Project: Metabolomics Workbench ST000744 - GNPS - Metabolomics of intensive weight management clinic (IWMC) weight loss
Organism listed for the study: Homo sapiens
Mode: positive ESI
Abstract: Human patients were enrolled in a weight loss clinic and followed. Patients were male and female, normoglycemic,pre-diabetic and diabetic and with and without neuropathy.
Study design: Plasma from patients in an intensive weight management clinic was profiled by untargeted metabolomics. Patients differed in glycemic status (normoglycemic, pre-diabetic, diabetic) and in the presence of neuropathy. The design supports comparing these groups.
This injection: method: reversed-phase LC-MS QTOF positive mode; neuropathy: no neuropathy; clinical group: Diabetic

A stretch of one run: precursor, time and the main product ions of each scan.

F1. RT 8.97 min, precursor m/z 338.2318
59.0624, int 100
60.0653, int 19
60.0832, int 17
149.0220, int 7
279.1625, int 5
280.0908, int 4
280.1570, int 4
303.3036, int 3
256.2631, int 3
205.0826, int 2
321.3253, int 2
69.0712, int 2
88.1100, int 2

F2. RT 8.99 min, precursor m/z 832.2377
832.2370, int 100
355.0697, int 17
281.0498, int 6
649.5176, int 4
503.1121, int 3
773.5170, int 3
221.0843, int 3
415.0282, int 3
429.0845, int 3
577.1238, int 2
184.0723, int 2
341.0179, int 2
772.6263, int 1
295.1042, int 1
687.6351, int 1
267.0018, int 1
147.0660, int 1
207.0309, int 1
773.4797, int 1
400.9827, int 1
772.5959, int 1
815.6547, int 1

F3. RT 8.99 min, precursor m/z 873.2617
873.2651, int 100
786.6044, int 28
184.0747, int 8
59.0623, int 4
815.6749, int 4
686.6500, int 3
856.6987, int 2
843.6541, int 2
576.4933, int 2
813.4329, int 2
575.4457, int 2
855.6942, int 2
813.6403, int 2
815.6984, int 2
813.5818, int 1
687.6414, int 1
813.0847, int 1
785.5994, int 1
782.5681, int 1
856.7577, int 1
687.6655, int 1
686.6220, int 1

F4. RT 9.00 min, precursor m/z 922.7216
922.7258, int 100
905.7571, int 12
644.6320, int 6
184.0727, int 4
837.6684, int 2
821.6113, int 1
301.1342, int 1
840.6677, int 1
862.6403, int 1
887.6804, int 1
860.5492, int 1
919.8435, int 1
862.6010, int 1
863.6461, int 1

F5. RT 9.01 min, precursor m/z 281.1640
151.0280, int 100
150.0260, int 82
149.0226, int 60
281.1647, int 25
207.0911, int 19
206.0856, int 8
121.0284, int 4
205.0832, int 4
123.0333, int 3
122.0334, int 3

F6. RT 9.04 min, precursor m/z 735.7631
735.7645, int 100
576.5060, int 79
634.6452, int 42
575.5031, int 27
438.3702, int 24
88.1134, int 19
648.6517, int 13
437.3535, int 12
184.0730, int 12
102.1296, int 10
718.6197, int 10
461.3664, int 9
339.2941, int 9
462.3652, int 9
462.3914, int 9
718.5798, int 8
435.3478, int 7
387.3640, int 6
361.3148, int 5
88.1237, int 5
369.3372, int 5
185.0755, int 4

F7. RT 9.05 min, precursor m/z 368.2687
88.1129, int 100
368.2686, int 70
89.1156, int 56
90.1180, int 9
323.3146, int 6
351.2971, int 5
102.0906, int 4
102.1268, int 4
333.1920, int 3
267.1435, int 3
160.1220, int 2

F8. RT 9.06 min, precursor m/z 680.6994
663.4510, int 100
607.3865, int 30
680.6954, int 22
495.2634, int 17
551.3282, int 16
439.2019, int 3

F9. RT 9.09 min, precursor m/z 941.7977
941.7921, int 100
184.0742, int 13
906.7869, int 6
883.7137, int 5
881.5752, int 4
685.5641, int 4
923.8176, int 2
906.7439, int 2
924.7642, int 1
59.0624, int 1
856.5139, int 1
637.4581, int 1
102.1332, int 1
906.7210, int 1
905.4762, int 1
881.6179, int 1
856.4747, int 1
367.2205, int 1
301.1458, int 1

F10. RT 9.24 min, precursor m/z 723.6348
723.6342, int 100
663.4505, int 42
607.3898, int 10
551.3285, int 9
59.0622, int 7
88.1118, int 6
495.2657, int 6
636.6684, int 4
706.4980, int 3
608.5676, int 2
688.6354, int 2
664.6433, int 2
578.5175, int 2
681.6251, int 1
424.3777, int 1
665.6398, int 1
665.6730, int 1
339.2939, int 1
663.6149, int 1
706.6467, int 1

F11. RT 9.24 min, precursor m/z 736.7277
736.7267, int 100
439.3785, int 21
463.3765, int 20
575.5015, int 18
437.3621, int 17
701.5734, int 14
491.4091, int 8
59.0623, int 7
493.4223, int 7
603.5313, int 7
465.3953, int 6
521.4560, int 4
547.4710, int 4
519.4401, int 4
719.5905, int 4
431.2824, int 3
179.0010, int 3
549.4956, int 3
683.5662, int 2
660.6602, int 2
719.5666, int 2
449.2902, int 2

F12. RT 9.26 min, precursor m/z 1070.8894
1070.8923, int 100
680.6183, int 83
413.2647, int 74
663.4540, int 6

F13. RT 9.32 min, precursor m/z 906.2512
906.2594, int 100
429.0876, int 15
355.0712, int 10
341.0179, int 3
281.0500, int 3
221.0845, int 2
503.1108, int 2
415.0385, int 1
295.1032, int 1
207.0330, int 1
889.2197, int 1
267.0008, int 1
651.1409, int 1
184.0727, int 1

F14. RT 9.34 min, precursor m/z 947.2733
947.2853, int 100
59.0623, int 3
887.5435, int 2
807.5693, int 1
865.5499, int 1
887.4781, int 1
805.5751, int 1
782.5718, int 1
887.5985, int 1
843.3731, int 1
835.6644, int 1
862.5724, int 1
887.3859, int 1
885.5522, int 1
843.4943, int 1
887.6713, int 1
804.5366, int 1
912.5604, int 1

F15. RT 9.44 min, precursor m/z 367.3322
88.1131, int 100
89.1163, int 35
367.3358, int 24
322.3067, int 3

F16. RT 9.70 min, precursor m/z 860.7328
860.7238, int 100
549.4854, int 41
551.5021, int 25
843.7019, int 14
577.5145, int 13
575.5021, int 4
587.4643, int 3
573.4868, int 2
313.2695, int 1
547.4678, int 1
825.6887, int 1
561.4529, int 1
589.4868, int 1

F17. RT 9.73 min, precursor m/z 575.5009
575.5007, int 100
279.1581, int 16
280.1621, int 16
149.0231, int 9
205.0863, int 7
206.0876, int 4
150.0265, int 3
239.2376, int 2
296.1881, int 1
297.1906, int 1
557.5811, int 1
319.2640, int 1
81.0692, int 1

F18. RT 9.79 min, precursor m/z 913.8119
602.5214, int 100
601.5176, int 55
604.5371, int 48
896.7402, int 47
603.5327, int 24
614.4839, int 8
616.4939, int 4
600.5051, int 4
613.4795, int 4
878.7303, int 4
626.5231, int 3

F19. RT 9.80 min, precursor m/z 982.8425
982.8455, int 100
900.7070, int 26
924.7119, int 11
897.6929, int 8
88.1123, int 5
965.7969, int 1
575.4990, int 1
965.7324, int 1
924.7750, int 1
905.6321, int 1
899.6827, int 1
899.7333, int 1

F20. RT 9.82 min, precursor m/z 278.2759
149.0225, int 100
158.0129, int 12
205.0869, int 12
98.9762, int 6
121.0284, int 4

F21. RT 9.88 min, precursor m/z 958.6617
958.6745, int 100
900.7089, int 31
873.6984, int 21
88.1123, int 15
873.6662, int 7
623.4992, int 4
944.7386, int 3
599.4992, int 3
955.7711, int 3
940.8381, int 3
663.4489, int 2
941.7484, int 2
613.5168, int 2
876.6858, int 1
927.7749, int 1
369.3442, int 1
649.5269, int 1
955.3492, int 1
941.7043, int 1
940.8002, int 1
899.6532, int 1
876.7166, int 1

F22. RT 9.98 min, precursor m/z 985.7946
925.7217, int 100
900.7088, int 51
927.7261, int 45
88.1136, int 38
903.7315, int 34
927.7720, int 11
941.7073, int 11
59.0640, int 10
639.4971, int 9
603.5381, int 9
325.2134, int 7
623.5021, int 4
897.7398, int 4

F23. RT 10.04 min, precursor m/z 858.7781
561.4863, int 100
599.5019, int 78
841.7276, int 46
587.5015, int 19
573.4873, int 18
559.4716, int 14
563.5023, int 12
601.5179, int 7
585.4869, int 6
823.7128, int 5
575.4999, int 5
263.2365, int 4
856.0168, int 2

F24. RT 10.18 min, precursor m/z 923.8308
602.5204, int 100
906.7593, int 77
601.5169, int 70
624.5054, int 52
626.5205, int 51
623.5016, int 27
604.5353, int 26
625.5180, int 26
576.5053, int 21
650.5204, int 20
603.5330, int 14
575.5024, int 13
287.2365, int 12
339.2895, int 12
337.2729, int 9
269.2263, int 8
888.7519, int 8
649.5162, int 8
203.1790, int 7
340.2921, int 7
600.5039, int 7
920.8319, int 7

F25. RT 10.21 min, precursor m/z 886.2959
589.5153, int 100
886.2948, int 57
867.8369, int 40
599.5031, int 39
869.7529, int 38
601.5149, int 38
587.4955, int 33
581.8353, int 33
564.5060, int 29
877.7236, int 25
565.5068, int 18
563.5024, int 17
868.8461, int 16
613.8904, int 14
627.5272, int 7
585.4905, int 6
600.5132, int 6
339.2932, int 5
577.5018, int 5
603.5157, int 5
602.5330, int 5
868.7509, int 5

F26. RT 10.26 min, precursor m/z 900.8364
883.7645, int 100
601.5098, int 95
603.5245, int 92
602.5201, int 80
600.5055, int 72
605.5396, int 39
604.5369, int 34
599.5009, int 28
627.5248, int 24
577.5088, int 18
626.5215, int 18
576.5057, int 17
865.7493, int 15
575.4992, int 8
897.9111, int 6
578.5200, int 5
596.8572, int 5
579.5224, int 5
339.2871, int 5
625.5165, int 5
598.4890, int 5
340.2915, int 5

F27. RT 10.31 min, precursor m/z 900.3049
578.5220, int 100
577.5174, int 48
579.5246, int 44
601.5148, int 36
626.5209, int 34
600.5060, int 30
883.7640, int 28
882.7607, int 21
627.5249, int 17
603.5316, int 16
599.5024, int 14
625.5182, int 11
900.3083, int 11
602.5200, int 11
576.5059, int 10
287.2360, int 9
604.5339, int 7
313.2741, int 6
339.2885, int 6
288.2404, int 6
269.2268, int 6
203.1789, int 5

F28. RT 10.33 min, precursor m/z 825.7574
825.7593, int 100
551.4919, int 21
552.4965, int 17
525.4769, int 12
550.4869, int 11
579.5227, int 9
580.5286, int 9
526.4778, int 7
524.4797, int 6
553.5052, int 5
578.5203, int 4
554.5092, int 3
523.4706, int 1
549.4921, int 1
577.5191, int 1
496.4444, int 1
608.5491, int 1

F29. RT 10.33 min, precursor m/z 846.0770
573.4891, int 100
549.4874, int 99
575.5035, int 99
548.4703, int 77
828.8232, int 56
589.5931, int 43
829.7264, int 43
549.4622, int 31
551.4997, int 28
828.7774, int 26
758.5549, int 25
601.5315, int 22
575.5250, int 21
547.4769, int 21
547.5022, int 21
759.5668, int 16
265.2588, int 15
549.5071, int 14
547.4570, int 14
546.5828, int 14
264.2769, int 10

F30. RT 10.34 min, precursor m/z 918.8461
613.8887, int 100
918.8395, int 76
614.8930, int 69
88.1132, int 22
612.8842, int 7
603.5294, int 7
605.5469, int 6
615.8983, int 4

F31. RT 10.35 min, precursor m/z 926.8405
604.5356, int 100
605.5383, int 99
909.7764, int 91
627.5234, int 74
626.5198, int 62
603.5300, int 42
653.5380, int 31
625.5131, int 25
578.5205, int 24
652.5335, int 23
579.5221, int 22
629.5391, int 14
340.2917, int 12
577.5129, int 12
339.2875, int 11
628.5346, int 11
602.5172, int 11
891.7603, int 9
287.2359, int 9
288.2391, int 9
203.1784, int 7
651.5282, int 6

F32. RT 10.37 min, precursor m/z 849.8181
576.5039, int 100
552.5040, int 67
575.5008, int 64
551.5015, int 41
550.4893, int 38
578.5195, int 29
549.4860, int 22
577.5164, int 14
604.5360, int 10
832.7446, int 6
603.5322, int 4
847.0564, int 3
263.2363, int 3
313.2732, int 3
239.2356, int 2

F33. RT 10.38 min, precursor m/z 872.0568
575.5019, int 100
599.4980, int 43
573.4877, int 31
601.5188, int 22
577.5184, int 21
855.7448, int 13
854.7492, int 13
574.4688, int 13
551.5194, int 11
600.5050, int 9
784.5845, int 9
573.4558, int 9
855.7178, int 8
853.7133, int 8
574.5127, int 7
550.4899, int 7
576.5189, int 6
855.7823, int 6
854.8333, int 5
265.2657, int 5
574.5888, int 5
614.6292, int 5

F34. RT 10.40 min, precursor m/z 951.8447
934.7889, int 100
604.5353, int 74
652.5344, int 67
630.5518, int 46
603.5327, int 42
654.5514, int 36
651.5311, int 31
650.5142, int 28
629.5458, int 25
653.5464, int 18
678.5493, int 13
649.5148, int 12
578.5167, int 11
602.5197, int 10
626.5159, int 9
313.2514, int 8
628.5350, int 8
577.5150, int 7
916.7726, int 7
601.5164, int 7
624.5063, int 7
339.2876, int 6

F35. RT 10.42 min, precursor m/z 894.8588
894.8591, int 100
614.6205, int 11
264.2678, int 8
612.6059, int 5
262.2519, int 2
392.3833, int 1
578.5186, int 1
577.5164, int 1
879.7678, int 1
879.7241, int 1
579.5278, int 1

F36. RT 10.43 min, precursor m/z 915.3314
915.3295, int 100
611.8776, int 57
610.8712, int 54
612.8832, int 39
613.8894, int 17
609.8649, int 7
614.8925, int 3
912.4081, int 1

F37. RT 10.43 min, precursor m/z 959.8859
959.8717, int 100
102.1281, int 10
88.1132, int 2
612.8809, int 1
103.1310, int 1
611.8779, int 1
103.0878, int 1
899.7452, int 1
613.8839, int 1

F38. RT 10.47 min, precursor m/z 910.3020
910.2966, int 100
905.7581, int 31
609.8689, int 9
607.8481, int 9
606.8597, int 9
610.8819, int 7
605.8300, int 7
625.5226, int 6
577.5133, int 6
612.8927, int 6
606.8341, int 6
607.8817, int 6
628.5311, int 6
608.8621, int 5
892.8124, int 5
627.5286, int 5
578.5249, int 4
315.2645, int 4
580.5632, int 4
654.5488, int 4
611.8668, int 4
605.5370, int 4

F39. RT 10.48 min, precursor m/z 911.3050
911.3038, int 100
606.8433, int 15
607.8494, int 12
608.8594, int 11
829.7294, int 8
609.8740, int 7
610.8790, int 7
611.8816, int 5
609.8567, int 5
612.8767, int 4
629.5544, int 2
627.5233, int 2
613.8996, int 1
832.4998, int 1
829.7764, int 1
613.8751, int 1
726.6437, int 1
611.5041, int 1
853.7593, int 1
630.6190, int 1
628.5402, int 1
625.5148, int 1

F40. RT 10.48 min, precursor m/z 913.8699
895.8653, int 100
592.5375, int 85
591.5331, int 54
896.7738, int 32
610.8726, int 23
626.5253, int 23
614.5204, int 22
609.8693, int 18
611.8790, int 15
612.8884, int 10
287.2364, int 10
613.5174, int 9
615.6278, int 9
264.2720, int 7
633.6376, int 7
616.5322, int 6
625.5109, int 6
614.6207, int 6
566.5209, int 6
288.2412, int 6
612.5043, int 6
613.8894, int 5

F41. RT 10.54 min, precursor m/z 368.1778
88.1122, int 100
89.1159, int 44
102.0945, int 16
90.1200, int 13
281.1019, int 7
199.9735, int 6
146.1026, int 5
102.1282, int 4
60.0541, int 2

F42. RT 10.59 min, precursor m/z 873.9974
576.5074, int 100
600.5044, int 61
856.7345, int 56
575.5040, int 51
601.5037, int 33
599.4941, int 29
574.4824, int 26
575.4847, int 24
616.6246, int 22
602.5251, int 17
573.4966, int 17
603.5464, int 16
856.8492, int 16
577.5116, int 15
577.5344, int 14
265.2676, int 10
857.7377, int 9
856.7927, int 9
838.7353, int 9
578.5039, int 8
578.5332, int 8
264.2697, int 8

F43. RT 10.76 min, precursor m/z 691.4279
413.2641, int 100
370.3544, int 94
369.3508, int 76
691.4198, int 33
301.1397, int 30
161.1293, int 4
147.1127, int 3
148.1197, int 2
257.2263, int 2
229.1907, int 2
593.5211, int 2

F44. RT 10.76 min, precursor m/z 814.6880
814.6764, int 100
184.0716, int 21
797.6808, int 3
185.0739, int 1
185.0941, int 1

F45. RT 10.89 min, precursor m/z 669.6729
370.3548, int 100
369.3514, int 71
161.1319, int 3
147.1163, int 2

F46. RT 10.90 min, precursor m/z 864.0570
564.5410, int 100
590.5565, int 92
563.5388, int 40
589.5554, int 37
846.7993, int 27
578.5258, int 19
577.5143, int 10
566.5605, int 5
604.5393, int 5
565.5494, int 3
592.5813, int 3

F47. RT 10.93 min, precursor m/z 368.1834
88.1128, int 100
89.1167, int 51
90.1208, int 8
323.3116, int 3
102.0919, int 3
102.1248, int 3
243.2100, int 2
281.0998, int 2
323.3306, int 2

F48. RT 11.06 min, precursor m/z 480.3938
480.3940, int 100
88.1136, int 62
89.1162, int 26
167.9928, int 20
462.2476, int 18
463.3748, int 5
445.3827, int 3
463.3902, int 3
90.1190, int 2
414.2714, int 1

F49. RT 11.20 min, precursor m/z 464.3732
464.3728, int 100
74.0980, int 53
343.0167, int 7
447.1243, int 4
88.1110, int 4
341.0092, int 3
429.3684, int 3
447.3731, int 2
447.3881, int 2
149.0217, int 2
447.0995, int 2
341.0382, int 1
446.3633, int 1
102.1299, int 1

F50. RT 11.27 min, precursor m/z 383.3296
383.3302, int 100
301.1408, int 75

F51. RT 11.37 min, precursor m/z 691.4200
413.2651, int 100
691.4175, int 36
301.1388, int 29
370.3535, int 9
369.3507, int 7

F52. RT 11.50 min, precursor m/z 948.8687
948.8714, int 100
649.5902, int 38
651.6045, int 18
369.3514, int 8
675.6119, int 4
650.5925, int 4
648.5796, int 2
931.8533, int 2
647.5728, int 1

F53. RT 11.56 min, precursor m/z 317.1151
317.1126, int 100
256.9670, int 5
300.1211, int 4
210.9866, int 3
282.1812, int 2
89.1156, int 1
229.0487, int 1
88.1128, int 1
300.2756, int 1
98.9797, int 1
299.1463, int 1

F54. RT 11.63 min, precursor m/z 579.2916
301.1406, int 100
579.2887, int 19

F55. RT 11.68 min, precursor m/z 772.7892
772.7871, int 100
755.7650, int 58
475.5211, int 26
492.5463, int 7
298.2732, int 3
279.2306, int 3
184.0748, int 2
571.6186, int 2
531.5170, int 2
643.6275, int 2
517.5062, int 2
475.5467, int 2
447.4188, int 2
111.1174, int 2
755.8242, int 1
153.1615, int 1
125.1321, int 1
571.5942, int 1
293.2435, int 1
